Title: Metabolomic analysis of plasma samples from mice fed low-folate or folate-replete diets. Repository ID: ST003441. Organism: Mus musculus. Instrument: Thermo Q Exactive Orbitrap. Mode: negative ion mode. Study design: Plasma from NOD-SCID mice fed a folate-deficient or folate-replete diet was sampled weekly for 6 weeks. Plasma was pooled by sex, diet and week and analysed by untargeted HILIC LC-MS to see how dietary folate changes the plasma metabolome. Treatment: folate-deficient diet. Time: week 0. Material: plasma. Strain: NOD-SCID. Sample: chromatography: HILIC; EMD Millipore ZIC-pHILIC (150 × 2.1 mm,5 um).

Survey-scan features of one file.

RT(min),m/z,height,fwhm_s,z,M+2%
12.37,314.877,2.2e5,9,-,-
12.37,308.049,2.0e5,19,-,-
12.37,556.762,5.0e4,7,-,-
12.37,196.886,4.8e4,11,-,-
12.39,434.814,3.7e5,11,-,-
12.39,316.862,2.5e5,11,-,-
12.39,436.812,1.2e5,9,-,-
12.39,450.790,9.3e4,9,-,-
12.39,412.842,7.0e4,9,-,-
12.39,570.740,5.5e4,9,-,-
12.39,414.838,4.7e4,12,-,-
12.41,296.974,1.3e5,8,-,-
12.41,554.764,1.1e5,11,-,-
12.43,391.033,4.8e5,5,-,-
12.43,87.009,4.5e5,6,-,-
12.43,288.988,4.4e5,7,-,-
12.43,194.869,2.0e5,196,-,-
12.43,238.892,1.2e5,8,-,-
12.43,390.037,1.1e5,5,-,-
12.43,312.933,1.1e5,7,-,-
12.43,137.941,5.0e4,18,-,-
12.43,249.150,4.8e4,27,-,-
12.45,191.009,3.7e5,14,-,-
12.45,408.924,1.4e5,7,-,-
12.45,310.957,1.4e5,8,-,-
12.45,430.906,7.7e4,8,-,-
12.47,450.949,5.2e5,6,1,-
12.47,126.989,3.3e5,12,1,16
12.47,206.946,1.4e5,8,-,-
12.47,449.953,1.4e5,5,-,-
12.47,158.935,1.0e5,23,-,-
12.47,432.938,1.0e5,6,-,-
12.47,279.953,5.8e4,11,-,-
12.47,260.874,5.6e4,8,-,-
12.47,430.918,5.5e4,7,-,-
12.47,216.020,4.7e4,6,-,-
12.47,141.005,4.5e4,9,-,-
12.47,408.936,4.3e4,6,-,-
12.49,310.969,3.6e5,8,-,-
12.49,147.030,3.3e5,18,-,-
12.49,332.939,1.4e5,8,-,-
12.49,217.017,1.2e5,13,-,-
12.49,264.952,8.5e4,45,-,-
12.49,130.999,7.0e4,12,-,-
12.49,216.919,7.0e4,20,-,-
12.49,502.983,6.9e4,7,-,-
12.49,125.010,5.4e4,9,-,-
12.49,365.019,4.6e4,16,-,-
12.51,189.125,1.5e5,15,-,-
12.51,405.017,1.2e5,8,-,-
12.51,332.950,1.0e5,13,-,-
12.51,154.999,1.0e5,12,-,-
12.53,96.970,5.2e5,44,-,-
12.53,191.011,5.2e5,14,-,-
12.53,191.013,4.5e5,11,-,-
12.53,213.002,2.1e5,12,-,-
12.53,191.092,1.6e5,12,-,-
12.53,234.984,1.3e5,11,-,-
12.53,191.006,1.1e5,9,-,-
12.53,405.029,8.9e4,8,-,-
12.53,191.035,8.6e4,13,-,-
12.53,310.979,5.6e4,11,-,-
12.53,228.976,4.8e4,7,-,-
12.55,175.025,2.9e5,16,-,-
12.55,190.951,1.8e5,16,-,-
12.55,252.982,1.7e5,15,-,-
12.55,168.999,1.1e5,11,-,-
12.55,191.037,7.9e4,5,-,-
12.55,191.001,6.9e4,12,-,-
12.55,426.999,6.2e4,7,-,-
12.55,250.987,5.4e4,15,-,-
12.55,144.999,5.2e4,13,-,-
12.57,367.062,1.0e5,11,1,-
12.57,345.080,8.7e4,11,1,-
12.57,191.049,6.0e4,15,-,-
12.57,332.961,4.7e4,15,-,-
12.59,205.036,3.2e5,11,1,-
12.59,121.030,2.4e5,31,-,-
12.59,157.015,6.6e4,8,-,-
12.59,189.074,5.7e4,18,-,-
12.61,78.959,1.1e5,5,-,-
12.61,161.094,9.8e4,20,-,-
12.61,113.013,4.7e4,15,-,-
12.63,239.141,8.8e4,67,-,-
12.63,251.042,7.3e4,16,-,-
12.63,118.952,4.3e4,59,-,-
12.65,187.121,4.4e4,19,-,-
12.67,76.970,4.3e5,18,-,-
12.67,132.086,5.5e4,21,-,-
12.67,171.075,5.0e4,14,-,-
12.69,357.084,3.9e5,11,1,-
12.69,216.982,2.3e5,13,1,-
12.69,285.155,1.4e5,13,1,-
12.69,165.092,7.5e4,311,-,-
12.71,305.048,1.7e5,17,-,-
12.71,295.997,4.3e4,18,-,-
12.75,190.948,5.7e4,17,-,-
12.81,87.009,1.5e5,5,-,-
12.81,173.046,5.3e4,47,-,-
12.83,74.994,8.8e4,386,-,-
12.84,117.020,1.0e5,21,-,-
12.84,133.015,9.2e4,38,-,-
12.86,174.947,1.4e5,56,-,-
12.86,154.999,1.2e5,9,-,-
12.86,174.013,7.5e4,11,-,-
12.86,333.080,6.8e4,20,-,-
12.86,234.914,5.9e4,41,-,-
12.86,313.186,4.9e4,17,-,-
12.86,136.950,4.4e4,54,-,-
12.90,308.058,5.2e4,58,-,-
12.90,140.072,4.3e4,51,-,-
12.92,159.114,4.2e5,19,1,-
12.96,258.921,2.1e5,286,-,-
12.96,194.906,1.3e5,36,-,-
13.00,170.997,2.5e5,36,-,-
13.00,336.899,1.7e5,53,-,-
13.00,155.947,1.5e5,37,-,-
13.00,208.935,1.1e5,33,-,-
13.00,154.063,9.0e4,44,-,-
13.00,293.892,5.4e4,26,-,-
13.02,292.892,2.7e5,34,-,-
13.02,310.903,1.6e5,29,-,-
13.02,233.925,1.1e5,31,-,-
13.02,78.959,1.0e5,10,-,-
13.02,234.922,7.4e4,28,-,-
13.02,286.912,5.9e4,29,-,-
13.02,176.942,5.1e4,40,-,-
13.04,174.955,2.0e5,39,-,-
13.04,406.903,1.1e5,50,-,-
13.04,196.929,5.5e4,55,-,-
13.06,139.007,2.5e5,33,-,-
13.06,125.900,2.2e5,45,-,-
13.06,116.929,6.7e4,43,-,-
13.06,206.047,5.9e4,94,-,-
13.06,396.866,4.6e4,41,-,-
13.06,174.962,4.3e4,28,-,-
13.08,370.870,5.7e4,23,-,-
13.08,224.916,5.6e4,44,-,-
13.08,210.932,4.7e4,33,-,-
13.08,306.077,4.7e4,96,-,-
13.10,156.944,1.1e5,47,-,-
13.10,140.966,7.6e4,49,-,-
13.10,134.973,7.2e4,43,-,-
13.10,257.925,5.9e4,71,-,-
13.12,173.958,2.9e5,42,-,-
13.12,194.940,1.0e5,47,-,-
13.12,298.914,8.7e4,83,-,-
13.12,188.940,7.6e4,52,-,-
13.12,280.903,6.4e4,56,-,-
13.16,228.932,9.1e4,35,-,-
13.16,134.961,6.4e4,44,-,-
13.16,311.902,4.3e4,29,-,-
13.18,246.930,5.7e4,41,-,-
13.18,259.996,4.8e4,17,-,-
13.20,152.972,4.4e4,30,-,-
13.22,156.955,4.8e4,37,-,-
13.26,94.993,6.0e4,78,-,-
13.26,358.881,5.5e4,53,1,28
13.26,320.896,4.9e4,45,-,-
13.28,180.959,1.0e5,37,-,-
13.31,162.960,1.3e5,50,-,-
13.33,78.959,8.0e4,18,-,-
13.33,204.914,6.3e4,53,-,-
13.35,140.978,6.6e4,80,-,-
13.41,240.871,7.1e4,27,-,-
13.41,389.038,4.6e4,12,-,-
13.43,238.871,5.2e4,22,-,-
13.43,234.873,4.8e4,19,-,-
13.45,386.034,1.9e5,12,1,12
13.45,237.872,4.8e4,28,-,-
13.47,309.054,5.8e4,34,1,-
13.49,125.900,5.5e4,6,-,-
13.51,319.064,2.5e5,33,1,7
13.53,313.186,4.4e5,28,1,-
13.53,265.057,1.7e5,22,1,-
13.53,291.056,9.6e4,28,-,-
13.53,287.040,4.7e4,25,-,-
13.55,181.060,5.7e4,23,-,-
13.55,269.073,5.0e4,23,-,-
13.57,243.082,8.0e4,28,1,-
13.59,203.089,2.1e5,27,-,-
13.59,419.151,5.0e4,17,1,-
13.61,153.113,2.2e5,23,-,-
13.61,331.185,1.1e5,18,-,-
13.61,219.067,5.7e4,24,-,-
13.61,371.177,5.5e4,19,1,-
13.63,353.179,6.4e4,16,1,-
13.65,185.091,2.5e5,23,-,-
13.65,78.959,5.7e4,5,-,-
13.65,251.063,5.1e4,24,-,-
13.75,261.008,1.9e5,17,1,-
13.75,125.900,4.3e4,11,-,-
13.77,321.201,6.9e4,25,-,-
13.81,78.959,6.1e4,54,-,-
13.87,180.959,7.0e4,18,-,-
13.87,228.932,5.2e4,17,-,-
13.91,294.180,6.8e4,311,-,-
13.95,123.902,2.2e5,17,-,-
13.95,125.900,6.9e4,13,-,-
13.99,341.193,2.0e5,16,1,-
14.03,123.902,2.2e5,5,-,-
14.03,301.051,1.1e5,39,-,-
14.05,125.900,9.0e4,18,-,-
14.05,211.061,8.5e4,26,-,-
14.05,196.090,5.8e4,29,-,-
14.07,237.125,3.4e5,301,1,-
14.07,293.176,3.3e5,306,-,-
14.07,138.094,2.8e5,7,-,-
14.09,236.106,5.7e4,296,-,-
14.09,194.034,4.2e4,23,-,-
14.11,156.078,3.8e5,19,1,3
14.11,121.030,2.1e5,77,-,-
14.11,565.295,1.0e5,14,1,-
14.11,695.444,8.8e4,11,1,-
14.11,391.168,7.3e4,18,1,-
14.11,385.174,7.2e4,16,-,-
14.11,271.082,5.7e4,24,-,-
14.11,279.069,5.3e4,32,-,-
14.11,413.163,4.9e4,22,-,-
14.13,521.328,3.9e5,12,1,3
14.13,347.217,2.7e5,16,1,-
14.13,384.193,1.7e5,24,1,-
14.13,174.102,1.7e5,19,-,-
14.13,293.064,1.3e5,29,1,-
14.13,221.155,4.7e4,291,-,-
14.13,347.070,4.4e4,20,-,-
14.15,178.060,5.2e5,28,1,-
14.15,138.094,3.3e5,6,-,-
14.15,379.207,2.6e5,18,1,-
14.15,213.085,1.4e5,25,1,20
14.15,531.336,1.2e5,13,1,-
14.15,173.098,7.6e4,20,-,-
14.15,182.110,7.1e4,19,-,-
14.15,229.062,6.9e4,26,-,-
14.17,391.181,1.7e5,20,1,-
14.17,357.225,7.6e4,13,-,-
14.21,205.095,1.2e5,23,-,-
14.21,362.149,5.7e4,30,-,-
14.21,196.058,5.3e4,26,-,-
14.21,187.071,4.9e4,23,-,-
14.23,235.079,2.3e5,34,1,-
14.23,123.902,1.9e5,22,-,-
14.29,253.077,1.0e5,34,1,-
14.33,125.900,6.4e4,5,-,-
14.43,125.900,5.6e4,8,-,-
14.55,125.900,7.5e4,12,-,-
14.57,121.030,1.9e5,62,-,-
14.61,246.992,9.5e4,17,1,-
14.61,94.993,7.6e4,13,-,-
14.64,123.902,1.8e5,11,-,-
14.72,78.959,4.8e4,18,-,-
14.92,114.936,9.0e4,45,-,-
14.94,123.902,2.2e5,7,-,-
14.96,116.929,3.6e5,27,-,-
14.98,298.914,9.7e4,192,-,-
15.02,195.906,7.8e4,148,-,-
15.04,116.929,3.7e5,102,-,-
15.04,194.940,1.1e5,192,-,-
15.06,194.906,4.9e5,167,-,-
15.06,123.902,2.1e5,17,-,-
15.06,90.971,1.1e5,318,-,-
15.20,78.959,4.5e4,9,-,-
15.28,134.961,6.5e4,168,-,-
15.30,114.933,5.5e4,10,-,-
15.37,94.993,8.9e4,18,-,-
15.39,123.902,2.4e5,10,-,-
15.43,121.030,1.8e5,7,-,-
15.49,114.936,9.5e4,63,-,-
15.51,123.902,2.6e5,7,-,-
15.51,276.932,8.8e4,179,-,-
15.53,121.030,1.8e5,11,-,-
15.53,358.881,6.6e4,162,1,-
15.53,809.762,4.7e4,18,2,-
15.61,809.261,6.0e4,19,-,-
15.65,123.902,2.7e5,11,-,-
15.69,78.959,4.5e4,17,-,-
15.71,152.972,4.5e4,173,-,-
15.73,220.937,7.1e4,201,-,-
15.77,336.899,1.6e5,146,-,-
15.77,484.881,4.8e4,30,1,-
15.79,260.874,2.2e5,18,-,-
15.79,121.030,2.0e5,13,-,-
15.79,78.959,5.7e4,7,-,-
15.79,118.942,4.3e4,21,-,-
15.81,406.903,2.0e5,117,1,-
15.81,282.856,9.0e4,19,-,-
15.81,254.982,8.8e4,12,-,-
15.81,158.926,8.6e4,18,-,-
15.81,370.870,5.5e4,85,-,-
15.83,318.859,1.3e5,17,-,-
15.83,272.884,9.7e4,159,-,-
15.85,123.902,3.0e5,10,-,-
15.85,310.903,1.5e5,127,-,-
15.85,280.904,6.7e4,195,-,-
15.91,292.892,2.3e5,128,-,-
15.91,78.959,4.5e4,7,-,-
15.99,135.945,4.3e4,148,-,-
16.06,123.902,3.0e5,19,-,-
16.08,293.892,5.2e4,133,-,-
16.10,121.030,1.9e5,15,-,-
16.12,208.935,7.5e4,105,-,-
16.12,392.864,5.1e4,164,-,-
16.18,125.900,1.4e5,129,-,-
16.28,123.902,3.3e5,12,-,-
16.40,174.955,2.1e5,168,-,-
16.40,206.047,7.1e4,201,-,-
16.46,123.902,2.9e5,7,-,-
16.46,328.926,1.5e5,191,-,-
16.48,232.977,1.7e5,18,1,-
16.48,250.948,9.7e4,186,-,-
16.48,114.936,9.1e4,22,-,-
16.54,139.007,2.2e5,142,-,-
16.54,233.925,1.2e5,153,-,-
16.54,414.846,4.4e4,74,-,-
16.56,140.966,9.6e4,197,-,-
16.58,76.970,4.1e5,49,-,-
16.58,123.902,3.0e5,9,-,-
16.58,155.947,1.6e5,163,-,-
16.60,121.030,1.9e5,27,-,-
16.66,173.958,3.3e5,172,-,-
16.72,212.835,4.8e4,114,-,-
16.74,156.955,6.2e4,189,-,-
16.78,121.030,1.8e5,28,-,-
16.78,234.922,8.3e4,152,-,-
16.78,203.835,4.9e4,117,-,-
16.80,94.993,1.3e5,12,-,-
16.89,123.902,3.1e5,19,-,-
16.89,174.963,5.0e4,158,-,-
16.91,114.936,8.8e4,19,-,-
16.97,156.944,1.4e5,191,-,-
17.01,123.902,3.0e5,18,-,-
17.17,170.997,2.1e5,146,-,-
17.25,180.959,1.9e5,190,-,-
17.25,320.896,7.3e4,191,-,-
17.27,314.887,8.9e4,175,-,-
17.27,254.920,6.4e4,135,-,-
17.27,154.960,6.2e4,164,-,-
17.41,121.030,1.9e5,18,-,-
17.43,123.902,3.1e5,16,-,-
17.43,114.936,8.8e4,16,-,-
17.43,116.960,4.5e4,223,-,-
17.45,162.961,4.4e5,56,-,-
17.45,172.970,5.9e4,182,-,-
17.51,246.930,1.6e5,75,-,-
17.51,204.914,1.4e5,101,-,-
17.51,222.916,9.1e4,162,-,-
17.53,214.833,5.2e4,120,-,-
17.55,140.978,2.2e5,63,-,-
17.58,262.908,5.2e4,52,-,-
17.58,376.862,4.4e4,39,-,-
17.60,123.902,2.9e5,5,-,-
17.60,312.902,7.2e4,29,-,-
17.60,377.984,5.3e4,43,-,-
17.62,169.099,9.9e4,235,-,-
17.62,350.871,8.7e4,12,-,-
17.62,352.895,5.5e4,11,-,-
17.64,418.867,6.1e4,7,-,-
17.64,434.857,6.0e4,7,-,-
17.66,384.877,1.1e5,7,-,-
17.66,356.886,8.1e4,11,2,-
17.66,462.850,6.6e4,10,-,-
17.66,336.889,6.6e4,7,-,-
17.66,540.821,6.2e4,7,-,-
17.66,205.833,5.9e4,114,-,-
17.66,303.903,5.9e4,10,-,-
17.66,409.868,5.7e4,7,-,-
17.66,351.891,5.5e4,7,-,-
17.66,331.894,5.5e4,11,-,-
17.66,389.871,5.4e4,7,-,-
17.66,456.835,5.1e4,10,-,-
17.66,344.878,4.6e4,6,-,-
17.68,408.856,6.4e4,8,-,-
17.68,417.862,6.1e4,7,-,-
17.68,495.836,6.1e4,7,-,-
17.68,515.832,5.9e4,6,-,-
17.68,373.886,5.2e4,7,-,-
17.68,568.816,4.8e4,7,-,-
17.70,123.902,4.5e5,9,-,-
17.70,125.900,1.5e5,19,-,-
17.70,127.898,7.1e4,131,-,-
17.70,788.740,5.6e4,5,-,-
17.70,746.751,4.4e4,7,-,-
17.70,693.766,4.4e4,6,-,-
17.72,683.444,1.2e5,13,-,-
17.72,852.720,7.1e4,9,-,-
17.72,727.765,4.6e4,5,-,-
17.74,121.030,2.1e5,35,-,-
17.74,895.373,1.2e5,9,-,-
17.74,789.743,6.2e4,6,-,-
17.74,94.982,4.4e4,9,-,-
17.76,767.418,2.3e5,28,-,-
17.76,873.383,2.0e5,19,-,-
17.76,696.775,8.3e4,16,-,-
17.76,898.211,6.5e4,5,-,-
17.76,966.016,6.4e4,7,-,-
17.77,143.108,2.4e5,306,-,-
17.77,188.929,1.4e5,5,-,-
17.77,838.398,9.7e4,5,-,-
17.81,101.989,1.3e5,23,-,-
17.83,105.936,2.6e5,91,-,-
